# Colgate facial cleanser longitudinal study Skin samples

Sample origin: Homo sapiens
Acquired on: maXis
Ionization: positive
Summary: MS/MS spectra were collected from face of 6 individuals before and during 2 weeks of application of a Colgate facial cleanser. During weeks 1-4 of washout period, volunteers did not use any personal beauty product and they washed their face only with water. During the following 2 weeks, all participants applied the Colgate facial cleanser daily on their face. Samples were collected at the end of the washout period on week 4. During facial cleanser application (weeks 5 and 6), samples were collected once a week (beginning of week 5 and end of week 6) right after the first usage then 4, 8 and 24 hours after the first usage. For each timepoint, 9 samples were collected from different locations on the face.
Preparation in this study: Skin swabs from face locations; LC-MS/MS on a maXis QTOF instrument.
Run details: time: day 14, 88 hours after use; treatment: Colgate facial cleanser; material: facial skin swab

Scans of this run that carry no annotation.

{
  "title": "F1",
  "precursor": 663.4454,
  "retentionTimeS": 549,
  "mass_to_charge": [117.089, 251.048, 327.076, 384.130, 439.193, 495.253, 495.291, 496.258, 551.318, 551.387, 552.330, 607.369, 607.399, 663.443],
  "intensity": [313, 434, 480, 371, 960, 732, 611, 400, 712, 215, 265, 246, 537, 999]
}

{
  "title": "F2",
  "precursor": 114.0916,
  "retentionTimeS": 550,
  "mass_to_charge": [86.081, 114.093],
  "intensity": [180, 999]
}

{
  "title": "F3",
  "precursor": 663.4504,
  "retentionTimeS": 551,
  "mass_to_charge": [177.110, 251.048, 327.076, 383.146, 384.125, 439.206, 495.266, 496.264, 551.332, 552.318, 607.357, 607.403, 608.386, 663.443],
  "intensity": [95, 124, 273, 200, 95, 325, 669, 346, 280, 149, 143, 435, 98, 999]
}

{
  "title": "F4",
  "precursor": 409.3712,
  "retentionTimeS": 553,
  "mass_to_charge": [95.078, 95.093, 109.091, 119.097, 123.109, 133.098, 137.144, 163.137, 178.185, 189.153, 191.175, 325.264, 327.289, 339.315],
  "intensity": [544, 999, 666, 503, 741, 652, 591, 578, 645, 693, 503, 741, 714, 774]
}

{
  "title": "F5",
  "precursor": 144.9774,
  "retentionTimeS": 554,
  "mass_to_charge": [103.949, 121.959, 121.971, 122.970, 131.949, 131.972],
  "intensity": [89, 999, 841, 33, 67, 98]
}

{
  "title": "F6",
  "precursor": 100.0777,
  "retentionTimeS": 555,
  "mass_to_charge": [98.984, 99.042, 100.072],
  "intensity": [199, 38, 999]
}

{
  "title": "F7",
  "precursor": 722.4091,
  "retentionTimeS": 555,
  "mass_to_charge": [327.047, 383.115, 383.157, 439.141, 439.171, 439.221, 495.221, 495.259, 551.273, 607.358, 663.400, 663.487, 664.403, 664.474],
  "intensity": [346, 235, 235, 204, 365, 251, 567, 436, 356, 265, 999, 439, 614, 271]
}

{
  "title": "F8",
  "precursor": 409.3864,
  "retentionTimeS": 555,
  "mass_to_charge": [81.064, 109.097, 150.144, 161.132, 163.136, 163.163, 164.162, 177.161, 187.152, 189.164, 191.169, 201.171, 259.208, 271.232],
  "intensity": [706, 552, 538, 999, 566, 559, 671, 978, 922, 594, 545, 706, 559, 817]
}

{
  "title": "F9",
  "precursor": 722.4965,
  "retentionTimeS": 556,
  "mass_to_charge": [327.073, 383.145, 439.209, 495.247, 496.290, 551.321, 552.309, 607.337, 607.411, 608.377, 608.408, 663.450, 664.447, 665.471],
  "intensity": [539, 356, 637, 425, 240, 300, 199, 228, 434, 237, 196, 999, 491, 269]
}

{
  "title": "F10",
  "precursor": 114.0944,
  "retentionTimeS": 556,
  "mass_to_charge": [97.073],
  "intensity": [999]
}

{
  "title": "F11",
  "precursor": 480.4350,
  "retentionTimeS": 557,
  "mass_to_charge": [87.050, 115.072, 170.153, 189.130, 207.139, 226.211, 227.185, 227.206, 227.232, 244.219, 245.227, 249.186, 254.250, 272.282],
  "intensity": [86, 58, 67, 53, 75, 999, 90, 105, 53, 293, 160, 62, 219, 58]
}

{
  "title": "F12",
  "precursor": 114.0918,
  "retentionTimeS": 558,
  "mass_to_charge": [114.093],
  "intensity": [999]
}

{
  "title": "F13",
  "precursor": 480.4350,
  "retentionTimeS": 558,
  "mass_to_charge": [121.093, 164.150, 177.138, 177.160, 203.134, 225.940, 226.216, 227.212, 227.247, 228.212, 244.227, 245.215, 369.303, 462.442],
  "intensity": [44, 57, 45, 44, 92, 49, 999, 294, 85, 44, 444, 63, 50, 54]
}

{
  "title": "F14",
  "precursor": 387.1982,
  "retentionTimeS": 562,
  "mass_to_charge": [195.145, 215.091, 257.158, 263.134, 283.158, 339.349, 341.085, 341.192, 343.153, 363.251, 369.304, 385.243, 385.290, 387.196],
  "intensity": [201, 174, 147, 61, 181, 205, 157, 92, 167, 61, 147, 106, 252, 999]
}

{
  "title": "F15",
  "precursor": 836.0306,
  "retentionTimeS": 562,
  "mass_to_charge": [87.049, 117.094, 147.101, 205.120, 233.177, 236.954, 295.254, 307.179, 409.319, 464.267, 523.388, 808.001, 808.965, 836.037],
  "intensity": [200, 211, 189, 184, 462, 203, 273, 178, 170, 211, 194, 175, 189, 999]
}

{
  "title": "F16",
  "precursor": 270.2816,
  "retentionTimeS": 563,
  "mass_to_charge": [97.067, 121.102, 135.114, 155.099, 169.083, 197.115, 217.197, 229.219, 234.157, 251.203],
  "intensity": [548, 569, 516, 634, 666, 677, 612, 344, 999, 913]
}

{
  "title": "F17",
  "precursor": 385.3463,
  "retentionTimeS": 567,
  "mass_to_charge": [97.064, 109.069, 119.101, 124.076, 124.090, 135.130, 155.103, 255.120, 325.233, 338.371, 339.384, 383.136, 383.313, 383.402],
  "intensity": [999, 777, 524, 535, 656, 676, 625, 676, 615, 807, 595, 595, 636, 645]
}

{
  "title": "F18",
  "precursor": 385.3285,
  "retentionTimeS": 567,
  "mass_to_charge": [97.066, 109.059, 121.084, 124.083, 163.159, 212.216, 237.163, 327.136, 338.298, 383.149, 383.193, 383.254, 383.300, 385.327],
  "intensity": [267, 260, 297, 238, 219, 223, 234, 193, 193, 212, 371, 375, 435, 999]
}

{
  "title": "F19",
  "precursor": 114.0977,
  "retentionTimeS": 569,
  "mass_to_charge": [97.069],
  "intensity": [999]
}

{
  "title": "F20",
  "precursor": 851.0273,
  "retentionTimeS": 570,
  "mass_to_charge": [117.092, 175.136, 236.964, 245.938, 297.930, 359.939, 543.957, 543.981, 675.970, 808.000, 808.092, 808.973, 809.023, 851.023],
  "intensity": [85, 66, 51, 79, 55, 65, 71, 70, 103, 999, 99, 96, 160, 78]
}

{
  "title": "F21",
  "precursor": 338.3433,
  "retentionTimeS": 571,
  "mass_to_charge": [139.105, 209.185, 254.246, 259.056, 281.096, 303.304, 321.308, 322.320],
  "intensity": [713, 999, 539, 285, 872, 761, 174, 587]
}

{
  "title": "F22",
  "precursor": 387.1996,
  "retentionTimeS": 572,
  "mass_to_charge": [125.101, 142.091, 167.073, 217.073, 219.087, 231.045, 231.120, 249.184, 296.153, 299.069, 341.178, 342.240, 343.059],
  "intensity": [542, 891, 999, 638, 385, 433, 469, 879, 614, 457, 530, 132, 542]
}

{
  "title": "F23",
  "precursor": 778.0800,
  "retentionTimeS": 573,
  "mass_to_charge": [99.081, 175.137, 225.939, 253.218, 297.930, 449.957, 541.967, 561.971, 599.419, 693.990, 695.001, 736.046, 737.047, 778.083],
  "intensity": [59, 79, 55, 49, 89, 111, 83, 113, 55, 999, 84, 194, 78, 321]
}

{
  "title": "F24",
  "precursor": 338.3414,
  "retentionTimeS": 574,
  "mass_to_charge": [100.083, 109.088, 112.071, 119.089, 172.138, 184.155, 191.137, 239.120, 256.280, 319.292, 322.299, 325.760, 338.346],
  "intensity": [207, 191, 181, 107, 191, 52, 39, 152, 168, 145, 181, 36, 999]
}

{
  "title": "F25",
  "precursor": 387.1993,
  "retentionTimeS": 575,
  "mass_to_charge": [117.962, 196.023, 201.044, 234.176, 241.266, 281.064, 341.212, 369.110, 385.226, 385.260, 385.306, 387.198],
  "intensity": [94, 126, 207, 89, 40, 113, 236, 86, 177, 306, 124, 999]
}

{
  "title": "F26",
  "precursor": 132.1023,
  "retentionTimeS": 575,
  "mass_to_charge": [121.962],
  "intensity": [999]
}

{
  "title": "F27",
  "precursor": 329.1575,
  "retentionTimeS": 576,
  "mass_to_charge": [159.117, 209.115, 231.085, 254.175, 256.184, 272.141, 275.165, 284.141, 309.237, 327.209, 327.249],
  "intensity": [384, 483, 483, 615, 351, 472, 384, 307, 461, 626, 999]
}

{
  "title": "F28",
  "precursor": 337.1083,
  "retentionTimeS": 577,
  "mass_to_charge": [109.095, 125.022, 161.087, 165.047, 167.155, 191.067, 237.132, 239.071, 279.114, 290.154, 291.190, 335.164, 335.236, 337.109],
  "intensity": [107, 105, 145, 110, 148, 143, 157, 136, 91, 62, 110, 145, 88, 999]
}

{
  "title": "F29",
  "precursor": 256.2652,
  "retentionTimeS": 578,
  "mass_to_charge": [119.077, 139.115, 239.749, 240.225],
  "intensity": [932, 999, 243, 688]
}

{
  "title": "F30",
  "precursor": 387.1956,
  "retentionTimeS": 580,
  "mass_to_charge": [111.041, 121.104, 139.068, 169.122, 261.161, 371.225, 385.257, 387.201],
  "intensity": [302, 234, 234, 128, 200, 55, 280, 999]
}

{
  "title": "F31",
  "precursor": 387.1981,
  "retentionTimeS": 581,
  "mass_to_charge": [223.067, 265.134, 289.179, 309.170, 341.186, 342.201, 385.098, 385.187, 385.253, 387.200],
  "intensity": [107, 95, 112, 110, 83, 124, 26, 134, 265, 999]
}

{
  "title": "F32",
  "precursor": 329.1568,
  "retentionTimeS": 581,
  "mass_to_charge": [95.046, 123.076, 169.091, 173.133, 185.081, 205.862, 263.889, 283.143, 285.179, 329.158],
  "intensity": [196, 80, 168, 236, 172, 48, 208, 128, 172, 999]
}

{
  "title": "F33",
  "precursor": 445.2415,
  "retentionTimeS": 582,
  "mass_to_charge": [121.070, 137.087, 163.149, 195.143, 197.123, 233.012, 237.143, 253.135, 301.122, 315.158, 400.255, 443.298, 443.326, 445.243],
  "intensity": [229, 119, 188, 157, 153, 229, 113, 141, 207, 182, 100, 285, 244, 999]
}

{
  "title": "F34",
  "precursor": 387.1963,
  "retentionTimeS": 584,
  "mass_to_charge": [101.063, 123.083, 139.074, 195.097, 230.113, 262.016, 341.205, 385.145, 385.190, 385.259, 387.196],
  "intensity": [134, 208, 117, 199, 54, 51, 219, 142, 142, 276, 999]
}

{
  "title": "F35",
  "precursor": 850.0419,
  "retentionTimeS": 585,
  "mass_to_charge": [232.933, 235.987, 246.930, 299.927, 543.978, 563.970, 583.969, 675.987, 676.042, 676.984, 807.920, 808.009, 809.018, 850.043],
  "intensity": [51, 47, 52, 73, 52, 60, 47, 147, 48, 60, 73, 999, 215, 289]
}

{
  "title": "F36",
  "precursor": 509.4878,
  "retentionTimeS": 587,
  "mass_to_charge": [123.083, 167.087, 226.216, 227.224, 244.229, 254.250, 255.249, 256.258, 272.258, 281.302, 282.279, 310.295, 408.795, 465.313],
  "intensity": [157, 176, 761, 134, 246, 999, 333, 124, 494, 197, 362, 130, 128, 172]
}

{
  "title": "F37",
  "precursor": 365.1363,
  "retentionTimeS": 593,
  "mass_to_charge": [157.080, 219.120, 223.082, 235.104, 259.138, 267.137, 285.154, 306.219, 363.143, 363.228, 363.282, 365.132],
  "intensity": [212, 93, 200, 163, 200, 282, 111, 197, 223, 330, 227, 999]
}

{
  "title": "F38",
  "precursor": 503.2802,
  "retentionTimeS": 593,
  "mass_to_charge": [99.045, 161.096, 205.012, 227.123, 249.216, 399.210, 405.282, 415.254, 457.254, 501.320, 501.372, 503.283],
  "intensity": [190, 160, 220, 164, 110, 137, 147, 140, 117, 287, 53, 999]
}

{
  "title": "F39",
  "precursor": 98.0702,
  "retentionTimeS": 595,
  "mass_to_charge": [80.939, 98.072],
  "intensity": [290, 999]
}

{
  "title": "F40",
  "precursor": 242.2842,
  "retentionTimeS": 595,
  "mass_to_charge": [191.023, 242.284],
  "intensity": [165, 999]
}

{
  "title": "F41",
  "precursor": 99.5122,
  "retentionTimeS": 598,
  "mass_to_charge": [86.940, 88.005, 97.011, 97.952, 98.005],
  "intensity": [177, 999, 309, 231, 320]
}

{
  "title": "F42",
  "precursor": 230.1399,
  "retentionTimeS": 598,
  "mass_to_charge": [102.957, 103.073, 124.080, 167.204, 177.948, 187.976, 189.117, 199.014, 210.914, 224.882, 230.137],
  "intensity": [40, 32, 31, 16, 34, 29, 29, 32, 35, 18, 999]
}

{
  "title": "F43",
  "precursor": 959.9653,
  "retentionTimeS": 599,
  "mass_to_charge": [207.067, 250.932, 255.064, 318.924, 333.100, 396.808, 422.310, 439.233, 483.028, 509.066, 667.262, 689.077, 749.600, 958.055],
  "intensity": [494, 546, 587, 598, 494, 536, 515, 525, 598, 824, 762, 577, 515, 999]
}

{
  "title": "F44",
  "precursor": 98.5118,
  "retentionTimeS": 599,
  "mass_to_charge": [87.004, 87.087, 90.949, 93.002, 97.004],
  "intensity": [999, 85, 612, 238, 162]
}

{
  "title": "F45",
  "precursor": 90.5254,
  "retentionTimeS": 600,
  "mass_to_charge": [87.003, 87.501, 89.000],
  "intensity": [999, 619, 131]
}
